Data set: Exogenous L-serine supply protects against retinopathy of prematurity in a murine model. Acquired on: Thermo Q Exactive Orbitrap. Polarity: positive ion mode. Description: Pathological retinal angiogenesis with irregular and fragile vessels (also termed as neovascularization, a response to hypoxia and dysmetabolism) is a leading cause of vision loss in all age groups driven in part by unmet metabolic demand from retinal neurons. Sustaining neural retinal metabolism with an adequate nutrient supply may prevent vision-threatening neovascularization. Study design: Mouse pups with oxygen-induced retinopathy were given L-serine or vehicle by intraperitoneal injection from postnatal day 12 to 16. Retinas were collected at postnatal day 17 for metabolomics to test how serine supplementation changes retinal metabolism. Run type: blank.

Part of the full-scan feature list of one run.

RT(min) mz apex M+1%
0.19 116.1069 1.4e4 -
0.19 152.1064 1.2e4 -
0.19 181.1216 1.1e4 -
0.19 373.1195 1.1e4 -
0.19 196.8835 1.0e4 -
0.19 149.0956 8.9e3 -
0.19 385.1771 8.5e3 -
0.19 159.1567 8.3e3 -
0.19 121.1011 8.2e3 -
0.19 610.1827 8.1e3 -
0.19 369.2234 8.1e3 -
0.19 232.1686 8.0e3 -
0.19 125.0959 8.0e3 -
0.19 154.9459 7.3e3 -
0.19 78.3595 7.1e3 -
0.19 144.1380 6.8e3 -
0.19 95.0243 6.7e3 -
0.19 238.1639 6.6e3 -
0.19 153.1016 6.1e3 -
0.19 200.2000 5.9e3 -
0.22 145.0139 3.6e4 -
0.22 115.0753 1.2e4 -
0.22 83.0860 1.1e4 -
0.22 185.1529 1.0e4 -
0.22 142.0860 9.8e3 -
0.22 139.0750 8.9e3 -
0.22 195.1372 7.9e3 -
0.22 174.1118 7.5e3 -
0.22 236.9090 6.7e3 -
0.22 145.1330 6.4e3 -
0.24 185.1165 1.8e4 -
0.24 126.0548 1.3e4 -
0.24 251.1843 1.2e4 -
0.24 320.2419 1.1e4 -
0.24 144.1016 9.1e3 -
0.24 151.1112 6.5e3 -
0.24 88.4608 6.0e3 -
0.26 144.9503 3.5e4 -
0.26 217.1062 1.7e4 -
0.26 153.0904 1.5e4 -
0.26 111.0805 1.2e4 -
0.26 184.1114 1.1e4 -
0.26 229.1426 1.1e4 -
0.26 172.1326 6.4e3 -
0.26 169.0853 6.4e3 -
0.26 188.1272 6.1e3 -
0.26 103.1231 6.0e3 -
0.28 303.2155 3.5e4 -
0.28 144.9495 3.3e4 -
0.28 97.0651 1.8e4 -
0.28 230.1392 1.1e4 -
0.28 164.1357 1.1e4 -
0.28 213.1840 7.7e3 -
0.28 157.0854 7.3e3 -
0.28 234.9109 6.4e3 -
0.28 180.1587 6.2e3 -
0.30 109.0649 9.8e3 -
0.30 73.0653 9.2e3 -
0.30 198.1844 8.0e3 -
0.30 215.1569 6.6e3 -
0.30 348.2449 6.4e3 -
0.30 227.1996 6.1e3 -
0.33 170.1169 9.5e3 -
0.33 174.1595 8.2e3 -
0.33 69.8951 6.1e3 -
0.33 200.0730 5.9e3 -
0.35 117.0658 2.6e4 -
0.35 83.0496 9.2e3 -
0.35 141.0906 7.1e3 -
0.35 127.0751 7.0e3 -
0.35 154.0606 7.0e3 -
0.35 150.1021 6.7e3 -
0.37 364.2680 2.5e4 -
0.37 147.0548 1.3e4 -
0.37 213.1589 1.1e4 -
0.37 421.3341 8.7e3 -
0.37 155.1061 7.4e3 -
0.37 171.0995 6.4e3 -
0.37 251.0458 6.3e3 -
0.39 74.0856 1.3e4 -
0.39 304.2471 7.9e3 -
0.42 129.0544 8.2e3 -
0.42 225.1953 7.2e3 -
0.42 84.6918 7.0e3 -
0.44 114.1277 1.6e4 -
0.44 202.1793 1.1e4 -
0.44 345.0963 7.6e3 -
0.44 139.1114 6.0e3 -
0.48 179.1060 8.5e3 -
0.48 664.4558 7.9e3 -
0.48 123.1167 6.6e3 -
0.48 258.9745 6.2e3 -
0.50 420.3305 2.9e4 -
0.50 292.1200 9.1e3 -
0.50 135.1013 7.4e3 -
0.50 433.3300 7.4e3 -
0.50 259.1894 6.9e3 -
0.50 292.0739 6.5e3 -
0.50 150.0545 6.0e3 -
0.53 259.1220 1.2e4 -
